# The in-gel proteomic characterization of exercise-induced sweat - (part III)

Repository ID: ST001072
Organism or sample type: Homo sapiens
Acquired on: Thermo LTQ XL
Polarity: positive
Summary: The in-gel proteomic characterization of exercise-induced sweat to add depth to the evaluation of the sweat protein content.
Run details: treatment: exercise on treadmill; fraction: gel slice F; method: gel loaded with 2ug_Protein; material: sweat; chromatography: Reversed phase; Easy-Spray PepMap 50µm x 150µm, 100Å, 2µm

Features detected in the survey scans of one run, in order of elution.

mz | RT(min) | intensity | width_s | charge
864.492 | 38.12 | 2.6e4 | 57 | -
903.434 | 38.26 | 2.7e4 | 189 | -
1203.910 | 38.40 | 6.7e4 | 54 | 3
730.132 | 38.40 | 4.9e4 | 22 | -
903.184 | 38.40 | 3.8e4 | 95 | -
758.360 | 38.40 | 2.2e4 | 48 | -
834.938 | 38.52 | 7.8e4 | 29 | -
1009.532 | 38.52 | 7.2e4 | 22 | -
1298.757 | 38.52 | 6.8e4 | 22 | -
959.480 | 38.52 | 6.7e4 | 29 | 2
605.303 | 38.52 | 6.0e4 | 46 | -
964.958 | 38.52 | 5.2e4 | 29 | 2
788.381 | 38.52 | 4.7e4 | 29 | -
1188.613 | 38.52 | 4.2e4 | 29 | -
1073.583 | 38.52 | 4.0e4 | 29 | -
963.953 | 38.52 | 3.3e4 | 45 | -
785.450 | 38.52 | 3.2e4 | 29 | -
376.186 | 38.52 | 3.2e4 | 29 | -
970.460 | 38.52 | 3.2e4 | 71 | 1
1411.785 | 38.52 | 3.1e4 | 22 | -
932.477 | 38.52 | 2.8e4 | 39 | -
1114.919 | 38.52 | 2.6e4 | 141 | -
975.948 | 38.52 | 2.5e4 | 29 | -
989.497 | 38.52 | 2.4e4 | 45 | -
801.429 | 38.63 | 6.3e4 | 22 | -
967.461 | 38.63 | 4.7e4 | 38 | 1
1041.536 | 38.63 | 3.6e4 | 46 | -
725.128 | 38.63 | 2.1e4 | 29 | -
1202.074 | 38.63 | 2.0e4 | 38 | -
463.218 | 38.63 | 1.9e4 | 29 | -
922.534 | 38.76 | 6.0e4 | 24 | -
821.487 | 38.76 | 4.7e4 | 24 | -
893.798 | 38.76 | 4.6e4 | 39 | -
1273.562 | 38.76 | 1.9e4 | 53 | -
871.424 | 38.89 | 7.1e4 | 53 | -
894.133 | 38.89 | 3.6e4 | 47 | -
1204.909 | 39.03 | 2.9e4 | 47 | -
686.563 | 39.28 | 7.9e4 | 31 | -
857.701 | 39.28 | 6.0e4 | 24 | -
857.952 | 39.28 | 4.5e4 | 24 | -
857.199 | 39.28 | 2.2e4 | 56 | -
465.281 | 39.41 | 2.3e4 | 39 | -
994.508 | 39.54 | 6.2e4 | 31 | -
827.186 | 39.54 | 6.2e4 | 46 | -
850.166 | 39.54 | 5.8e4 | 40 | -
833.894 | 39.54 | 5.5e4 | 31 | 2
1113.255 | 39.54 | 5.4e4 | 23 | 3
1108.552 | 39.54 | 5.2e4 | 39 | -
758.413 | 39.54 | 4.7e4 | 56 | -
830.691 | 39.54 | 4.2e4 | 32 | -
894.507 | 39.54 | 4.1e4 | 23 | -
932.470 | 39.54 | 3.5e4 | 23 | -
719.359 | 39.54 | 3.5e4 | 32 | -
832.612 | 39.54 | 3.5e4 | 23 | -
968.257 | 39.54 | 3.1e4 | 47 | -
1010.537 | 39.54 | 3.1e4 | 48 | -
712.146 | 39.54 | 1.9e4 | 47 | -
849.416 | 39.67 | 4.5e4 | 48 | -
783.377 | 39.80 | 7.2e4 | 32 | -
896.461 | 39.80 | 5.5e4 | 32 | -
744.898 | 39.80 | 4.2e4 | 32 | -
803.021 | 39.80 | 3.4e4 | 73 | -
763.370 | 39.80 | 2.7e4 | 87 | -
1148.021 | 39.80 | 2.4e4 | 65 | -
838.985 | 39.80 | 1.2e4 | 47 | -
837.188 | 39.93 | 5.3e4 | 33 | -
802.820 | 39.93 | 2.8e4 | 108 | -
879.426 | 39.93 | 2.3e4 | 65 | -
802.620 | 39.93 | 1.9e4 | 57 | -
803.421 | 39.93 | 1.4e4 | 57 | -
779.414 | 40.07 | 6.8e4 | 40 | 2
818.171 | 40.07 | 6.1e4 | 32 | -
833.671 | 40.21 | 3.3e4 | 65 | -
806.020 | 40.21 | 1.6e4 | 57 | -
806.221 | 40.33 | 2.2e4 | 65 | -
683.362 | 40.46 | 6.4e4 | 32 | -
1489.095 | 40.46 | 2.6e4 | 130 | -
898.118 | 40.46 | 1.2e4 | 32 | -
1026.019 | 40.60 | 4.9e4 | 46 | 2
1361.412 | 40.74 | 7.3e4 | 76 | -
828.439 | 40.74 | 6.0e4 | 53 | -
1361.214 | 40.74 | 6.0e4 | 59 | -
1364.415 | 40.74 | 5.4e4 | 53 | -
833.190 | 40.74 | 5.2e4 | 68 | -
1701.766 | 40.74 | 5.2e4 | 67 | -
1364.216 | 40.74 | 4.4e4 | 107 | -
1486.291 | 40.74 | 3.1e4 | 53 | -
1361.009 | 40.74 | 2.3e4 | 52 | -
1367.815 | 40.74 | 1.8e4 | 56 | -
1264.182 | 40.89 | 6.1e4 | 51 | -
1263.981 | 40.89 | 4.5e4 | 36 | 1
1264.383 | 40.89 | 4.2e4 | 51 | -
1579.723 | 40.89 | 3.3e4 | 68 | -
1580.223 | 40.89 | 2.8e4 | 115 | -
1210.581 | 40.89 | 2.8e4 | 49 | -
1336.805 | 40.89 | 1.6e4 | 41 | -
1586.923 | 40.89 | 1.4e4 | 54 | -
1361.612 | 41.01 | 7.0e4 | 52 | -
1264.582 | 41.01 | 5.8e4 | 76 | -
875.178 | 41.01 | 5.4e4 | 54 | -
876.181 | 41.01 | 5.0e4 | 59 | -
1583.723 | 41.01 | 3.9e4 | 76 | -
993.805 | 41.01 | 2.8e4 | 44 | -
1267.382 | 41.01 | 2.4e4 | 114 | -
1486.690 | 41.01 | 2.3e4 | 59 | -
1552.245 | 41.01 | 2.2e4 | 51 | -
1701.261 | 41.15 | 5.1e4 | 59 | -
481.275 | 41.15 | 4.7e4 | 44 | -
1702.012 | 41.15 | 3.9e4 | 115 | -
1586.127 | 41.15 | 3.1e4 | 99 | -
1319.601 | 41.15 | 3.0e4 | 115 | -
1586.719 | 41.15 | 2.8e4 | 51 | -
1296.592 | 41.15 | 2.7e4 | 68 | 1
1583.915 | 41.15 | 2.6e4 | 92 | -
1343.607 | 41.15 | 2.5e4 | 59 | -
1586.525 | 41.15 | 2.5e4 | 76 | -
1332.205 | 41.15 | 2.2e4 | 131 | -
1586.321 | 41.15 | 2.1e4 | 54 | -
1322.273 | 41.15 | 1.6e4 | 60 | -
1311.797 | 41.15 | 1.4e4 | 42 | -
1267.583 | 41.24 | 3.8e4 | 91 | -
1365.215 | 41.24 | 3.7e4 | 59 | -
1319.432 | 41.24 | 3.5e4 | 43 | 2
1489.294 | 41.24 | 3.1e4 | 98 | -
1485.892 | 41.24 | 3.0e4 | 76 | -
1583.321 | 41.24 | 3.0e4 | 92 | -
1332.601 | 41.24 | 2.3e4 | 131 | -
880.179 | 41.24 | 2.1e4 | 67 | -
1368.015 | 41.24 | 2.0e4 | 108 | -
879.679 | 41.34 | 4.6e4 | 35 | -
1364.615 | 41.34 | 3.9e4 | 139 | -
1486.490 | 41.34 | 3.1e4 | 38 | -
1362.615 | 41.34 | 2.2e4 | 155 | -
1268.187 | 41.34 | 2.0e4 | 51 | -
796.622 | 41.47 | 5.8e4 | 32 | -
796.021 | 41.47 | 5.1e4 | 54 | -
993.000 | 41.47 | 5.1e4 | 23 | -
944.480 | 41.47 | 4.9e4 | 66 | 2
844.941 | 41.47 | 3.5e4 | 23 | -
662.335 | 41.47 | 3.2e4 | 51 | -
1361.812 | 41.59 | 6.8e4 | 99 | -
1329.603 | 41.59 | 3.5e4 | 82 | -
1702.516 | 41.59 | 2.8e4 | 67 | -
1362.409 | 41.59 | 2.6e4 | 119 | -
1706.016 | 41.59 | 2.4e4 | 68 | -
1062.983 | 41.59 | 1.5e4 | 55 | -
1362.012 | 41.73 | 3.9e4 | 39 | -
1555.116 | 41.73 | 3.4e4 | 88 | -
1364.014 | 41.73 | 1.9e4 | 71 | -
589.260 | 41.73 | 1.4e4 | 163 | -
371.315 | 41.73 | 1.4e4 | 153 | -
658.237 | 41.73 | 1.3e4 | 161 | -
1197.254 | 41.87 | 5.0e4 | 31 | -
1365.013 | 41.87 | 3.6e4 | 115 | -
1344.405 | 41.87 | 2.7e4 | 122 | -
1584.723 | 41.87 | 2.6e4 | 71 | -
1243.005 | 41.87 | 2.3e4 | 112 | -
922.423 | 41.87 | 2.1e4 | 88 | -
941.969 | 42.01 | 7.7e4 | 47 | -
1362.212 | 42.01 | 5.1e4 | 54 | -
593.825 | 42.01 | 4.8e4 | 31 | -
1364.815 | 42.01 | 4.4e4 | 82 | -
942.474 | 42.01 | 3.5e4 | 71 | -
1552.516 | 42.01 | 2.0e4 | 120 | -
1705.516 | 42.01 | 1.7e4 | 64 | -
1243.403 | 42.01 | 1.5e4 | 63 | -
1311.398 | 42.01 | 1.4e4 | 74 | -
971.447 | 42.12 | 5.4e4 | 31 | -
1134.039 | 42.12 | 5.1e4 | 40 | 2
1169.896 | 42.12 | 4.1e4 | 40 | -
1336.810 | 42.12 | 3.1e4 | 113 | -
934.467 | 42.12 | 2.0e4 | 55 | -
1369.217 | 42.12 | 1.7e4 | 80 | -
1403.432 | 42.25 | 5.9e4 | 25 | -
1404.033 | 42.25 | 4.8e4 | 32 | -
1552.112 | 42.25 | 2.5e4 | 99 | -
1245.806 | 42.25 | 2.2e4 | 71 | -
1246.007 | 42.25 | 1.8e4 | 112 | -
1558.753 | 42.25 | 1.6e4 | 87 | 2
1243.203 | 42.25 | 1.5e4 | 56 | -
1363.018 | 42.39 | 5.0e4 | 49 | -
1363.216 | 42.39 | 4.6e4 | 82 | -
1362.816 | 42.39 | 3.4e4 | 73 | -
1667.010 | 42.39 | 3.2e4 | 104 | -
1433.042 | 42.39 | 3.1e4 | 32 | -
1332.806 | 42.39 | 2.9e4 | 63 | -
1330.002 | 42.39 | 2.8e4 | 95 | -
1366.215 | 42.39 | 2.2e4 | 188 | -
1551.243 | 42.39 | 1.8e4 | 82 | -
1436.449 | 42.39 | 1.5e4 | 48 | -
1365.616 | 42.53 | 3.9e4 | 32 | 1
1406.834 | 42.53 | 3.5e4 | 63 | -
1242.805 | 42.53 | 3.5e4 | 63 | -
827.933 | 42.53 | 3.4e4 | 79 | -
1366.416 | 42.53 | 2.7e4 | 139 | -
1334.607 | 42.53 | 2.5e4 | 65 | -
1118.252 | 42.53 | 2.5e4 | 56 | -
1667.261 | 42.53 | 2.4e4 | 98 | -
1242.606 | 42.53 | 2.3e4 | 103 | -
1331.606 | 42.53 | 1.8e4 | 98 | -
